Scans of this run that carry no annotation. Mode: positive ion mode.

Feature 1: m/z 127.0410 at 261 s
- 77.000 | 24
- 94.979 | 36
- 95.007 | 96
- 105.001 | 4
- 108.955 | 17
- 109.024 | 100
- 109.061 | 8
- 110.075 | 13
- 110.944 | 39
- 111.869 | 3

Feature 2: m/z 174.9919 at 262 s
- 56.965 | 2
- 84.957 | 14
- 100.988 | 15
- 128.986 | 22
- 142.919 | 47
- 146.953 | 10
- 147.918 | 12
- 148.938 | 14
- 156.913 | 21
- 156.977 | 14
- 156.988 | 7
- 157.016 | 31
- 157.949 | 13
- 174.993 | 100

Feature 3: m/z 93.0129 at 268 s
- 60.951 | 1
- 62.959 | 2
- 74.932 | 21
- 75.002 | 13
- 76.925 | 4
- 93.012 | 100

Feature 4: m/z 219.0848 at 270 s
- 61.039 | 11
- 61.076 | 1
- 120.967 | 17
- 130.919 | 6
- 132.911 | 2
- 168.949 | 3
- 182.936 | 6
- 185.898 | 12
- 186.893 | 2
- 186.926 | 11
- 188.956 | 1
- 192.922 | 1
- 200.886 | 7
- 200.933 | 12
- 200.985 | 4
- 201.029 | 7
- 201.070 | 13
- 219.085 | 100

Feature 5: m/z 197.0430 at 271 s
- 131.948 | 8
- 136.932 | 6
- 150.945 | 2
- 164.912 | 10
- 164.944 | 6
- 164.970 | 8
- 165.049 | 3
- 178.885 | 2
- 178.984 | 5
- 180.921 | 8
- 182.174 | 7
- 197.042 | 100

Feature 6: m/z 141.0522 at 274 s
- 56.963 | 91
- 58.065 | 34
- 58.955 | 20
- 68.980 | 25
- 69.033 | 23
- 75.001 | 33
- 76.928 | 100
- 78.967 | 47
- 78.985 | 36
- 84.960 | 31
- 89.017 | 33
- 90.903 | 26
- 94.933 | 53
- 95.007 | 31
- 106.960 | 26
- 108.942 | 30
- 122.912 | 29
- 122.947 | 27

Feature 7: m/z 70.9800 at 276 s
- 68.981 | 17
- 70.979 | 100

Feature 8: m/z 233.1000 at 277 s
- 58.067 | 11
- 145.017 | 3
- 168.962 | 4
- 169.062 | 3
- 182.938 | 3
- 189.042 | 3
- 196.882 | 3
- 200.881 | 5
- 200.940 | 10
- 200.968 | 10
- 201.062 | 4
- 214.871 | 2
- 214.917 | 7
- 214.961 | 6
- 215.005 | 8
- 215.091 | 4
- 224.902 | 7
- 233.100 | 100

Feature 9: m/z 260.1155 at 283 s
- 80.948 | 15
- 177.063 | 3
- 206.830 | 5
- 210.835 | 7
- 210.911 | 6
- 225.016 | 3
- 228.948 | 2
- 233.901 | 7
- 234.825 | 3
- 234.938 | 3
- 235.877 | 4
- 241.903 | 6
- 242.036 | 3
- 242.092 | 5
- 242.898 | 6
- 242.928 | 4
- 243.918 | 2
- 260.115 | 100

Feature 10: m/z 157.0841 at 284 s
- 56.963 | 10
- 62.979 | 23
- 78.982 | 2
- 92.977 | 14
- 100.950 | 18
- 106.958 | 13
- 120.953 | 100
- 157.088 | 7

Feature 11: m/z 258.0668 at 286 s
- 70.030 | 8
- 76.040 | 33
- 84.958 | 19
- 104.113 | 28
- 112.005 | 6
- 124.905 | 10
- 128.002 | 76
- 137.986 | 12
- 162.899 | 23
- 164.929 | 30
- 176.888 | 19
- 182.915 | 4
- 194.858 | 46
- 200.060 | 100
- 210.046 | 43
- 222.901 | 12
- 240.053 | 37
- 258.064 | 82

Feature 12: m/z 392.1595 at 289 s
- 96.923 | 9
- 147.118 | 14
- 193.168 | 7
- 200.056 | 7
- 202.920 | 12
- 258.067 | 100
- 266.918 | 6
- 276.886 | 8
- 300.851 | 14
- 312.195 | 9
- 324.827 | 7
- 326.025 | 6
- 335.353 | 8
- 344.142 | 18
- 345.977 | 7
- 356.886 | 7
- 374.176 | 8
- 392.159 | 30

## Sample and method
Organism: Mus musculus
Acquired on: 6545 Q-TOF LC/MS
Treatment: untreated control
Extract: chloroform-methanol-water (1:3:1)
Material: bronchoalveolar lavage fluid
Latitude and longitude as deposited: 40.00 N, 83.02 W
Health: healthy
Data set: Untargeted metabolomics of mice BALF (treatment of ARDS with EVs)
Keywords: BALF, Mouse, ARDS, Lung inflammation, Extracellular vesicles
